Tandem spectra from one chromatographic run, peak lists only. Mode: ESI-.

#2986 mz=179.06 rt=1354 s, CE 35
mz[70.87] = 12
mz[88.83] = 16
mz[89.83] = 31
mz[92.89] = 4
mz[99.94] = 9
mz[112.88] = 4
mz[118.93] = 25
mz[120.06] = 16
mz[125.00] = 4
mz[130.96] = 4
mz[131.94] = 20
mz[134.18] = 5
mz[136.00] = 57
mz[138.19] = 7
mz[143.99] = 100
mz[151.82] = 22
mz[162.03] = 42
mz[162.93] = 100

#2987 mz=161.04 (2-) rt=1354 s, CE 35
mz[58.92] = 32
mz[70.92] = 18
mz[72.98] = 15
mz[74.86] = 14
mz[82.99] = 44
mz[84.96] = 17
mz[86.86] = 5
mz[89.00] = 41
mz[96.87] = 9
mz[100.98] = 42
mz[112.88] = 100
mz[115.93] = 10
mz[117.05] = 44
mz[125.20] = 12
mz[131.01] = 81
mz[133.24] = 8
mz[143.18] = 25

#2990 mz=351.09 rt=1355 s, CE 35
mz[124.98] = 1
mz[142.93] = 1
mz[161.02] = 1
mz[178.97] = 3
mz[245.09] = 2
mz[261.21] = 1
mz[286.93] = 1
mz[305.06] = 100
mz[306.95] = 1
mz[323.18] = 6
mz[333.24] = 1

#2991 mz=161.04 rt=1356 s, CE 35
mz[58.88] = 5
mz[70.67] = 18
mz[72.88] = 23
mz[75.00] = 9
mz[83.01] = 7
mz[84.97] = 28
mz[87.02] = 4
mz[88.89] = 16
mz[96.97] = 29
mz[98.77] = 9
mz[100.90] = 40
mz[102.74] = 6
mz[112.88] = 100
mz[114.81] = 7
mz[117.02] = 10
mz[130.98] = 88
mz[132.95] = 34
mz[142.92] = 91

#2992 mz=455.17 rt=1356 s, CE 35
mz[128.93] = 6
mz[142.94] = 15
mz[144.96] = 12
mz[162.96] = 100
mz[172.96] = 7
mz[179.28] = 4
mz[202.96] = 6
mz[205.07] = 53
mz[234.77] = 6
mz[264.97] = 16
mz[274.11] = 6
mz[275.02] = 15
mz[325.57] = 4
mz[335.22] = 19
mz[341.39] = 12
mz[365.26] = 63
mz[383.16] = 5
mz[395.22] = 10
mz[401.33] = 4
mz[409.13] = 26
mz[411.18] = 9
mz[437.15] = 24

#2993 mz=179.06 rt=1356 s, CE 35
mz[89.14] = 12
mz[90.12] = 13
mz[108.13] = 6
mz[119.10] = 13
mz[119.85] = 27
mz[123.88] = 10
mz[133.77] = 10
mz[134.96] = 15
mz[136.15] = 57
mz[136.81] = 13
mz[144.01] = 88
mz[149.01] = 13
mz[149.85] = 17
mz[161.84] = 75
mz[163.02] = 100
mz[164.95] = 6

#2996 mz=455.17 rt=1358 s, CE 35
mz[142.88] = 8
mz[145.05] = 10
mz[162.91] = 100
mz[205.06] = 40
mz[241.28] = 4
mz[250.67] = 4
mz[264.76] = 18
mz[275.08] = 10
mz[277.14] = 4
mz[292.76] = 5
mz[293.41] = 6
mz[295.00] = 4
mz[306.81] = 5
mz[335.24] = 18
mz[341.09] = 6
mz[364.23] = 9
mz[365.13] = 47
mz[383.15] = 4
mz[395.20] = 9
mz[409.04] = 30
mz[411.26] = 9
mz[437.30] = 25

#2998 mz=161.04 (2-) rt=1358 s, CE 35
mz[58.99] = 10
mz[70.95] = 8
mz[72.85] = 17
mz[82.90] = 14
mz[87.11] = 11
mz[88.90] = 15
mz[97.01] = 8
mz[98.97] = 30
mz[100.25] = 18
mz[100.94] = 45
mz[112.97] = 100
mz[115.01] = 15
mz[117.12] = 5
mz[125.01] = 15
mz[130.92] = 55
mz[133.16] = 14
mz[143.02] = 34

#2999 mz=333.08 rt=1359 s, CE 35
mz[118.95] = 1
mz[124.99] = 4
mz[153.06] = 2
mz[161.04] = 4
mz[170.96] = 1
mz[208.96] = 3
mz[243.13] = 5
mz[273.21] = 1
mz[276.28] = 1
mz[287.06] = 100
mz[296.96] = 1
mz[305.23] = 1
mz[314.29] = 1

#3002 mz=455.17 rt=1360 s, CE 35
mz[142.98] = 16
mz[144.99] = 6
mz[163.00] = 100
mz[172.90] = 3
mz[204.97] = 45
mz[234.82] = 4
mz[264.75] = 10
mz[274.93] = 17
mz[293.29] = 5
mz[307.19] = 3
mz[335.21] = 20
mz[347.12] = 3
mz[363.89] = 4
mz[365.14] = 40
mz[380.99] = 3
mz[383.23] = 3
mz[394.05] = 3
mz[395.30] = 15
mz[408.37] = 6
mz[409.16] = 13
mz[424.66] = 3
mz[437.18] = 9

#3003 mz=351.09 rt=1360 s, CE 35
mz[112.97] = 1
mz[142.95] = 3
mz[161.05] = 1
mz[170.97] = 2
mz[179.07] = 3
mz[245.06] = 1
mz[274.94] = 1
mz[277.15] = 1
mz[286.84] = 2
mz[305.06] = 100
mz[307.05] = 1
mz[323.16] = 3

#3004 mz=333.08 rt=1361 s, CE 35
mz[125.01] = 3
mz[161.11] = 2
mz[208.98] = 2
mz[243.10] = 4
mz[269.18] = 1
mz[287.09] = 100
mz[289.19] = 1
mz[305.16] = 1
mz[315.31] = 3

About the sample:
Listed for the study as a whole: food metagenome, blank sample
Instrument: LTQ-FT (Thermo Fisher Scientific)
Sample: organism: food metagenome; food: Honey
Project: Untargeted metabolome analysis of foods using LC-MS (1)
